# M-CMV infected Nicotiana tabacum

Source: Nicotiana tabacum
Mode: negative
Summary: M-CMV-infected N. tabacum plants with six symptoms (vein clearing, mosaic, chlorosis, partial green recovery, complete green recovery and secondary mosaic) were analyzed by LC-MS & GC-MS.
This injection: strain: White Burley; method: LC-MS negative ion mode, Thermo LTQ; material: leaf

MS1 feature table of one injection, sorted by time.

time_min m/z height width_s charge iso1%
5.22 224.2 6.0e2 6 - -
5.23 221.3 2.7e3 2 - -
5.23 106.2 1.8e3 12 - -
5.23 958.1 8.0e2 3 - -
5.23 894.8 6.6e2 3 - -
5.24 657.2 4.4e3 2 1 29
5.24 537.3 2.9e3 3 1 25
5.24 701.3 1.9e3 5 - -
5.24 953.4 1.2e3 6 - -
5.24 195.1 1.1e3 3 - -
5.24 220.3 8.9e2 11 - -
5.24 368.4 8.1e2 15 - -
5.24 519.6 6.5e2 5 - -
5.25 551.2 4.1e3 2 - -
5.25 684.6 2.1e3 4 1 54
5.25 643.1 2.1e3 2 - -
5.25 667.9 2.0e3 3 - -
5.25 427.3 1.3e3 6 - -
5.25 120.1 1.1e3 16 - -
5.25 853.5 8.5e2 2 - -
5.25 465.4 7.5e2 11 - -
5.25 424.6 7.3e2 3 - -
5.25 681.5 6.9e2 3 - -
5.25 275.3 6.9e2 3 - -
5.25 557.5 6.8e2 5 - -
5.25 932.7 6.4e2 5 - -
5.25 818.3 2.6e3 15 - -
5.25 392.4 9.4e2 8 - -
5.25 669.2 8.9e2 5 - -
5.26 745.5 2.9e3 8 1 40
5.26 529.3 2.2e3 2 - -
5.26 697.5 1.7e3 12 - -
5.26 651.4 1.6e3 5 - -
5.26 96.3 1.5e3 5 - -
5.26 723.5 1.1e3 6 - -
5.26 379.3 1.1e3 11 - -
5.26 781.5 7.4e2 5 - -
5.26 476.5 6.1e2 5 - -
5.26 140.2 5.0e2 3 - -
5.27 675.3 3.4e3 5 1 43
5.27 355.4 3.2e3 4 - -
5.27 384.5 2.3e3 1 - -
5.27 400.5 2.1e3 3 - -
5.27 383.4 1.8e3 6 - -
5.27 624.8 1.6e3 4 - -
5.27 677.3 1.2e3 3 - -
5.27 747.5 1.1e3 5 - -
5.27 388.5 1.1e3 4 - -
5.27 421.4 1.0e3 6 - -
5.27 244.1 1.0e3 28 - -
5.27 390.5 8.9e2 2 - -
5.27 247.3 7.5e2 2 - -
5.27 919.6 5.9e2 5 - -
5.28 869.6 1.7e3 7 1 62
5.28 430.4 7.0e2 5 - -
5.28 737.6 6.6e2 3 - -
5.29 960.6 4.6e3 2 - -
5.29 943.5 4.1e3 2 - -
5.29 233.3 3.7e3 2 - -
5.29 725.6 3.4e3 2 - -
5.29 711.6 3.1e3 2 - -
5.29 381.2 2.3e3 9 - -
5.29 358.2 2.3e3 4 - -
5.29 655.5 2.2e3 4 1 62
5.29 956.8 2.1e3 5 - -
5.29 930.6 2.1e3 4 - -
5.29 374.6 1.5e3 2 - -
5.29 274.4 1.5e3 2 - -
5.29 792.6 1.5e3 4 - -
5.29 407.4 1.1e3 7 - -
5.29 962.6 1.1e3 3 - -
5.29 310.4 1.1e3 3 - -
5.29 402.5 1.0e3 4 - -
5.29 725.0 8.4e2 3 - -
5.29 607.5 7.7e2 2 - -
5.29 434.5 6.9e2 6 - -
5.29 978.4 6.6e2 3 - -
5.29 886.6 4.3e3 3 - -
5.29 360.2 4.0e3 3 - -
5.29 349.2 3.5e3 2 1 31
5.29 365.4 2.7e3 2 - -
5.29 628.8 2.5e3 3 - -
5.29 682.2 2.3e3 3 - -
5.29 372.6 2.2e3 3 - -
5.29 901.7 1.9e3 8 - -
5.29 752.6 1.8e3 2 - -
5.29 361.4 1.6e3 18 - -
5.29 959.5 1.6e3 6 - -
5.29 665.2 1.5e3 5 - -
5.29 382.3 1.2e3 7 - -
5.29 881.5 1.2e3 4 - -
5.29 743.7 1.2e3 4 - -
5.29 439.4 1.0e3 14 - -
5.29 471.5 8.5e2 8 - -
5.29 478.6 5.4e2 4 - -
5.30 358.7 4.6e3 5 - -
5.30 282.8 2.6e3 6 - -
5.30 370.9 1.4e3 5 - -
5.30 377.3 1.3e3 28 - -
5.31 225.3 4.5e3 3 - -
5.31 935.4 3.7e3 12 - -
5.31 698.4 3.4e3 3 1 56
5.31 398.4 3.1e3 2 - -
5.31 681.1 2.8e3 3 - -
5.31 237.3 2.6e3 2 - -
5.31 934.0 2.3e3 2 - -
5.31 354.6 2.0e3 2 - -
5.31 399.4 1.5e3 9 - -
5.31 733.7 1.1e3 8 - -
5.31 392.4 7.8e2 3 - -
5.31 261.2 7.7e2 19 - -
5.31 487.5 5.1e2 5 - -
5.32 657.2 3.6e3 2 - -
5.32 673.4 2.8e3 2 - -
5.32 803.7 2.2e3 4 - -
5.32 485.4 1.7e3 7 - -
5.32 437.6 1.3e3 4 - -
5.32 544.5 1.2e3 1 - -
5.32 573.3 1.2e3 2 - -
5.32 553.5 1.0e3 3 - -
5.32 503.5 9.6e2 4 - -
5.32 306.4 8.0e2 13 - -
5.32 259.2 3.9e3 1 - -
5.32 427.2 2.5e3 3 - -
5.32 853.5 2.4e3 4 - -
5.32 957.9 1.9e3 2 - -
5.32 175.1 1.8e3 12 - -
5.32 207.3 1.8e3 6 - -
5.32 746.6 1.8e3 4 - -
5.32 144.2 1.8e3 4 - -
5.32 599.5 1.6e3 6 - -
5.32 264.4 1.5e3 3 - -
5.32 860.6 1.5e3 9 - -
5.32 525.5 1.4e3 6 - -
5.32 174.1 9.7e2 12 - -
5.32 245.2 8.6e2 3 - -
5.32 754.6 8.4e2 8 - -
5.33 641.7 2.3e3 4 - -
5.33 872.7 1.8e3 9 - -
5.33 479.5 1.3e3 8 - -
5.33 418.5 9.7e2 14 - -
5.34 774.8 4.5e3 1 - -
5.34 263.4 4.2e3 3 - -
5.34 847.5 3.4e3 12 - -
5.34 539.5 3.0e3 3 1 40
5.34 541.5 2.3e3 3 - -
5.34 598.1 1.6e3 2 - -
5.34 412.6 1.3e3 8 - -
5.34 694.7 1.0e3 7 - -
5.34 280.5 9.8e2 7 - -
5.35 395.0 4.3e3 4 1 39
5.35 357.2 3.8e3 13 - -
5.35 940.7 2.2e3 5 - -
5.35 695.6 2.0e3 1 - -
5.35 804.7 1.7e3 4 - -
5.35 762.6 1.2e3 2 - -
5.35 951.4 1.2e3 5 - -
5.35 780.6 1.1e3 10 - -
5.35 323.3 4.2e3 8 - -
5.35 756.7 3.1e3 3 1 61
5.35 936.5 2.8e3 10 - -
5.35 845.6 2.7e3 3 - -
5.35 339.5 2.6e3 3 - -
5.35 411.5 1.9e3 4 - -
5.35 387.3 1.4e3 3 - -
5.35 489.3 1.1e3 5 - -
5.35 384.6 9.8e2 4 - -
5.35 555.4 9.0e2 6 - -
5.35 865.8 6.8e2 3 - -
5.36 251.4 3.5e3 2 - -
5.36 627.6 2.5e3 4 - -
5.36 772.7 2.1e3 5 - -
5.36 854.5 1.1e3 5 - -
5.36 840.0 1.1e3 3 - -
5.36 474.5 1.1e3 7 - -
5.36 303.3 9.8e2 16 - -
5.36 665.7 8.3e2 4 - -
5.36 585.5 8.2e2 6 - -
5.37 481.5 4.1e3 3 - -
5.37 805.5 2.2e3 8 - -
5.37 649.4 2.2e3 3 - -
5.37 275.3 2.2e3 2 - -
5.37 320.7 1.9e3 3 - -
5.37 391.3 1.7e3 10 - -
5.37 402.3 1.5e3 3 - -
5.37 747.2 9.6e2 2 - -
5.37 272.3 6.4e2 3 - -
5.38 239.3 4.4e3 3 - -
5.38 843.7 3.8e3 7 1 50
5.38 420.6 2.7e3 2 - -
5.38 846.8 2.4e3 5 - -
5.38 690.7 2.0e3 3 - -
5.38 629.5 1.7e3 3 - -
5.38 368.4 1.7e3 3 - -
5.38 722.7 1.4e3 3 - -
5.38 969.5 1.3e3 5 1 93
5.38 624.8 9.4e2 4 - -
5.38 949.5 7.7e2 4 - -
5.38 440.4 6.5e2 3 - -
5.38 352.4 4.6e3 3 - -
